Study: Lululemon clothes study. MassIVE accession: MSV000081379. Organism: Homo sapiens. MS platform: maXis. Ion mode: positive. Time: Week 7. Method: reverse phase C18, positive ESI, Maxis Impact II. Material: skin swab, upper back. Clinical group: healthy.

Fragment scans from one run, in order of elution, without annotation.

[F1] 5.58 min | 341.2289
106.0505:166 144.9523:133 226.1039:180 240.2262:193 250.1052:213 253.9749:87 303.0237:120 323.1880:193 338.9711:53 339.2243:146 341.2304:999

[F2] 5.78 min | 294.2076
112.0392:617 151.1651:88 194.9088:294 195.1786:367 223.1433:308 230.9268:206 252.1662:264 271.1201:426 275.1387:484 275.1982:617 276.2133:382 294.2104:999

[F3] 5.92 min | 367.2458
99.9814:64 109.1034:134 286.0565:163 287.1826:232 289.2314:151 298.6752:209 306.2042:174 312.1253:157 331.2031:122 341.1932:64 365.2732:122 367.2476:999

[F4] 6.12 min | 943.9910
228.1506:107 233.1469:101 293.2037:126 323.2164:145 335.1939:133 354.2114:164 394.2630:139 399.1935:196 413.1884:89 418.7732:114 445.6983:107 506.7702:114 543.3389:95 551.2963:139 569.1412:107 588.8544:183 616.0643:139 619.1525:82 629.0029:126 705.5434:228 726.4743:107 735.1526:89 740.4050:107 771.0557:120 789.4514:89 800.7607:190 805.1284:120 834.7226:171 880.9841:82 903.5348:89 905.7570:114 907.5139:89 907.9819:114 924.6802:139 931.3900:120 943.9919:999

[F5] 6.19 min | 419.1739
91.0557:344 158.0581:311 162.9017:295 220.0329:262 226.9546:246 240.9821:393 250.8705:524 258.0241:393 260.9915:377 262.2188:622 311.0557:295 313.0961:442 314.0377:491 317.1808:442 319.2113:524 337.0554:328 337.3004:393 341.1774:213 341.2373:344 341.2660:999 355.1296:360 364.3266:328 367.0571:442 379.2127:360 383.1279:311 383.1574:410 385.1536:459 398.8666:393 401.1249:344 401.1568:540 404.8387:279 411.1742:475 413.1755:311 417.1236:262 417.2456:377 419.1743:966

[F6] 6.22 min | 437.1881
169.1161:132 202.1079:169 213.0704:111 222.9715:428 242.1445:137 244.1661:148 277.0026:122 331.2169:328 333.1988:132 340.8947:169 349.2365:116 355.2882:106 357.2950:111 363.2749:137 365.1457:243 366.1506:127 367.1415:100 371.1629:100 381.3918:137 383.1518:122 386.0379:122 396.8651:174 400.2006:100 402.1710:285 403.1781:111 409.2185:217 419.1756:999 420.1556:174 420.6766:127 423.7350:153 424.0056:159 424.9985:106 434.3649:211 435.1372:132 435.2868:127 437.1885:660

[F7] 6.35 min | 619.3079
175.1538:99 239.0807:229 248.2058:104 272.1431:124 280.9854:109 308.1157:134 311.9412:179 324.2619:89 326.8850:109 337.1101:75 385.2550:85 395.2473:124 419.1758:164 438.3535:134 464.3192:209 468.3746:169 469.3362:134 493.8781:94 497.5360:139 499.3557:308 499.4079:99 500.3589:99 503.8190:89 513.2452:124 531.3171:94 539.0476:89 541.0098:85 573.3856:139 583.0491:144 588.3216:80 599.3571:94 601.2209:109 602.0757:85 617.3487:159 617.4281:119 619.3082:999

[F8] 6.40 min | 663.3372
151.0109:185 179.1141:229 202.9811:216 223.1462:191 257.1555:134 265.0617:134 277.0014:210 281.0799:115 309.2048:108 313.1288:153 321.1150:115 331.1703:140 334.2179:185 335.1615:121 335.2636:134 338.1907:115 345.8030:185 398.4780:102 411.0583:89 424.9951:83 427.3178:153 470.7756:242 487.0702:76 543.3812:102 543.4335:191 554.7015:64 566.7973:108 583.3829:134 635.9953:172 648.2731:83 654.6114:70 656.8960:127 661.4551:267 663.3399:999

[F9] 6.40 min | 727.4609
199.0987:73 213.1115:98 291.1310:122 303.1382:127 315.1936:162 334.8626:88 342.1797:103 351.1189:118 368.8574:166 375.1990:93 382.1668:118 392.2021:93 397.2506:147 416.7141:98 437.1890:113 452.7814:157 471.3245:73 493.3002:88 593.0087:93 618.6727:93 631.4483:108 641.3619:88 643.3589:118 649.4702:230 650.4451:127 656.4929:122 656.9726:98 658.8932:137 663.3224:103 690.4653:103 694.4900:157 713.4691:78 724.5494:118 725.4127:93 725.4932:127 727.4615:999

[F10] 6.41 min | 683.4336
111.0821:51 171.0643:49 200.9716:68 210.1188:49 232.1265:78 248.1406:56 262.1291:71 277.1671:76 282.0789:66 287.1452:107 331.1702:61 347.1592:56 355.2243:66 371.1667:61 400.7948:66 419.2300:59 436.2101:56 453.2899:51 458.2982:59 485.2257:68 490.1381:61 490.9982:49 584.4221:59 586.6002:49 597.3289:125 601.4814:127 602.9084:73 605.4243:83 606.3989:59 619.3245:61 636.8390:73 656.0181:51 680.3453:54 680.4700:59 681.3690:51 683.4344:999

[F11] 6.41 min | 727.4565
127.0761:159 209.1990:109 216.1104:139 219.0685:129 222.0527:154 247.1754:149 277.0941:114 291.1478:124 317.1659:174 330.1960:129 331.2390:114 346.8517:129 382.8326:154 396.7346:104 399.1818:89 421.7087:199 438.1463:114 458.1661:134 463.2570:85 468.2424:99 473.1072:149 513.9868:99 534.7670:109 542.1932:134 563.1759:124 628.4141:94 641.3549:214 642.3589:134 643.8538:134 644.4755:94 649.4039:114 649.4639:99 683.0543:99 724.5115:89 725.8576:144 727.4599:999

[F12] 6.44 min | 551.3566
199.0927:58 239.2250:60 263.2425:41 287.1523:48 304.1408:116 322.2004:39 331.1664:56 351.1447:51 357.3893:39 360.2147:29 363.2599:41 386.0264:73 403.2143:58 422.2198:46 425.2246:65 427.1857:31 433.8672:34 462.1087:121 465.1618:51 465.2362:46 465.2716:68 473.3556:51 530.1668:39 530.7447:44 536.3198:36 537.0026:51 539.5021:48 545.2996:34 545.3647:56 548.6996:70 551.3557:999

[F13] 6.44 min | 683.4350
145.0937:129 177.1112:165 219.1038:182 308.1129:141 308.2772:165 327.1199:147 333.1771:118 335.1903:129 351.1335:141 351.3089:118 371.1700:118 374.1309:112 380.7895:112 383.1714:147 405.4327:135 437.1754:153 475.1667:135 479.1906:123 489.3093:165 518.3254:118 583.4352:153 584.4434:123 597.1470:135 598.3362:118 605.4160:153 613.2945:118 616.0891:176 641.4503:141 642.9946:141 645.9927:153 662.3834:123 665.3800:176 681.3946:118 681.4362:270 681.5402:147 683.4343:999

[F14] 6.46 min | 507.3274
115.1142:107 201.1578:120 212.9455:103 227.2041:103 242.2903:167 257.2477:90 305.2462:99 321.9252:133 341.1743:99 342.2197:86 364.2094:86 371.2244:103 389.9450:56 394.8840:73 421.2121:81 422.2279:141 429.3162:107 430.3401:81 432.2094:77 442.5422:111 459.2235:69 461.8475:103 462.9781:69 471.3239:86 477.5441:141 477.8009:107 497.1818:137 498.4881:120 498.9862:116 499.4941:120 500.8519:60 502.0604:73 505.0187:86 505.2407:81 507.3260:999

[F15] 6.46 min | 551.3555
157.0484:102 177.1046:61 199.0900:148 235.0391:97 237.1443:107 238.0406:82 243.1186:127 287.1382:138 288.1515:133 297.9111:153 341.9435:76 344.8478:71 356.9338:117 357.0844:61 382.8479:76 390.8460:76 437.3168:127 452.3530:158 455.3567:107 461.1374:92 465.2469:92 468.2119:133 470.2350:112 471.2980:240 473.3625:66 474.3595:97 481.2635:76 494.0562:133 515.3192:71 526.9846:138 532.8709:173 533.3020:107 538.9841:107 545.8065:66 549.2221:76 551.3549:999

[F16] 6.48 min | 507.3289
99.0850:218 137.0802:242 143.0760:226 155.0705:161 156.0665:161 171.0639:234 177.1044:153 191.1427:210 213.2185:218 221.1896:177 298.1824:210 299.9319:250 342.8975:226 348.1949:161 349.1841:193 351.9395:137 378.2323:137 381.1738:121 391.2027:290 415.1900:185 429.3198:218 449.2362:153 483.2703:258 487.2404:153 487.3063:185 494.1618:89 498.4964:250 499.5063:298 503.3413:201 505.3225:177 507.3305:999

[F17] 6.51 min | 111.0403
79.0181:749 98.9622:555 99.0138:611 100.0190:999

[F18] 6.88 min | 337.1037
130.9985:178 184.9980:153 225.1137:191 227.0661:178 237.0431:140 279.1664:121 291.2700:172 313.1531:337 315.1474:140 321.2289:108 330.3913:255 335.2450:102 337.1065:999

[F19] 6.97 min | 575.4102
90.0665:102 133.0945:90 140.0785:108 239.8658:66 239.9923:69 309.2846:72 380.1441:57 396.2738:27 421.0374:60 427.2098:57 459.2528:78 528.4983:54 541.9510:57 557.3392:42 573.3565:66 575.4126:999

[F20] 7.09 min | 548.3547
111.1282:187 133.0511:224 144.0761:243 164.9239:224 177.1101:177 183.9570:215 233.1653:243 246.8530:149 249.9288:224 250.1681:159 261.1337:289 272.1242:149 285.2787:196 329.3064:271 337.1147:177 344.7408:196 346.7886:280 347.1595:215 377.2190:187 378.2021:159 406.2072:187 414.2783:159 419.2340:261 420.2379:196 524.2593:159 527.4926:280 528.9847:317 529.0809:224 540.4881:196 545.4208:280 545.8740:261 548.3486:999

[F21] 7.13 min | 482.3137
87.0440:149 89.0630:175 133.0696:154 133.0865:244 155.0982:186 197.2316:154 214.9499:133 232.9314:202 291.0223:170 316.9073:144 327.2032:101 330.3157:106 331.4096:122 334.1925:112 355.2545:117 366.1393:170 373.7116:159 377.2193:133 413.2820:112 413.3266:191 466.2411:117 471.8220:106 479.3278:165 480.2817:122 480.5436:181 482.3158:999

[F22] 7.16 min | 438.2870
102.0609:335 133.0958:180 144.0785:271 179.0741:187 179.1167:155 184.8576:97 221.1397:110 315.1794:180 329.6933:168 330.6884:129 331.1739:180 337.8831:232 377.2075:193 420.8667:103 421.3857:174 425.1756:161 430.1216:103 436.2710:206 438.2873:999

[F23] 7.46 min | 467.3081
89.0639:209 133.0901:261 177.1100:186 178.1159:239 217.1186:186 255.2681:164 333.1881:127 337.1182:239 349.1400:171 351.1746:239 351.8242:119 377.1841:127 377.2112:231 425.1179:127 438.2379:231 447.2806:201 449.3805:119 450.7620:179 451.6546:179 465.2907:186 467.3069:999

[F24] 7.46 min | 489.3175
133.0924:241 169.0334:183 199.0985:216 276.8189:191 326.9147:350 371.2322:166 385.2443:150 388.0519:166 398.8753:158 430.1503:158 478.3323:241 487.3242:183 489.3207:999

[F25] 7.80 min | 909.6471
80.9507:37 115.1053:48 117.0929:31 173.1125:28 173.1492:39 175.1307:31 176.1389:42 273.1668:39 284.8251:22 322.2366:45 331.2176:30 389.2381:26 404.7679:31 503.3204:26 505.3329:31 546.3099:34 560.4009:36 567.3524:33 608.2114:25 695.7346:25 712.3102:23 763.5106:47 815.4809:37 837.4879:31 841.3074:34 860.3135:37 867.4604:39 883.4757:30 900.0019:39 904.8356:25 905.6924:36 905.7375:30 906.6816:53 906.7356:30 907.2454:36 909.6514:999

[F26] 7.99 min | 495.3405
81.0328:103 103.0367:103 115.0926:136 115.1204:107 173.1407:91 186.1318:124 191.1756:87 234.1723:99 269.2402:91 278.8231:95 329.2187:83 331.2163:95 372.2411:70 373.3792:91 428.7336:91 463.3456:74 484.8646:132 489.3433:87 493.2188:153 495.3359:999

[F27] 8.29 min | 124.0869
123.0630:137 123.0926:226 124.0236:98 124.0392:124 124.0879:999

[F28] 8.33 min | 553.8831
81.0306:86 115.1118:64 117.0884:56 150.0164:56 157.1284:54 173.1542:92 175.1279:52 184.8954:52 185.1304:54 215.1132:48 231.2019:50 249.2145:56 282.8218:44 310.2700:54 311.2038:50 312.3220:64 359.2402:72 384.7407:48 448.7179:50 509.4097:52 536.9884:46 537.5104:46 542.4017:54 551.6344:78 553.8854:999

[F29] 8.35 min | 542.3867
81.0330:302 100.9553:220 115.0800:293 115.1119:477 116.1099:247 117.0624:229 117.0893:999 143.0142:376 173.1553:825 175.1343:724 176.1341:568 177.1417:211 231.1936:486 232.1991:284 233.1758:220 243.1744:284 249.2049:238 250.2025:257 255.1552:211 289.2351:220 290.2274:284 291.1815:302 291.2160:275 307.2461:284 308.2421:238 311.2247:385 347.2759:220 369.2585:220 372.2341:247 385.2518:238 387.2727:238 427.3171:220 429.2871:358 483.3932:229 506.6847:220 540.5411:449

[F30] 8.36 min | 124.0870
123.0871:195 123.1158:132 124.0359:201 124.0884:999

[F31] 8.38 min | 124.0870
123.0761:170 124.0368:379 124.0867:999 124.5319:104

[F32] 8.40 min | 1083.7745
289.1397:140 342.7544:99 365.8267:123 406.7613:152 443.1796:152 505.3280:105 675.6060:93 677.4448:58 809.3896:82 904.5295:82 907.7666:140 944.2281:88 949.2343:88 1000.6915:76 1008.9801:99 1017.6332:99 1034.9349:93 1072.7202:129 1074.3971:123 1078.8038:134 1079.8243:76 1079.8873:158 1080.0051:93 1081.8580:88 1083.7776:999

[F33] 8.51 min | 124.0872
103.0108:113 124.0867:999

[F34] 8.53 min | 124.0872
83.0570:152 124.0858:999

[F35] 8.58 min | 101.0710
77.1074:51 101.0713:999

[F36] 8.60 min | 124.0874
123.0912:168 124.0873:999

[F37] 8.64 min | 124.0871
123.0916:258 123.9725:121 124.0302:103 124.0888:999

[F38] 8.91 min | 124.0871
123.0541:56 123.0930:95 123.9637:67 124.0258:78 124.0876:999

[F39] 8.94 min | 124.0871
93.9576:67 124.0872:999

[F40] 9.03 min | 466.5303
161.0138:100 167.1434:92 225.0420:113 240.8881:105 252.8778:92 399.1138:70 411.7485:126 435.9686:87 440.7886:83 458.9888:65 466.5358:999
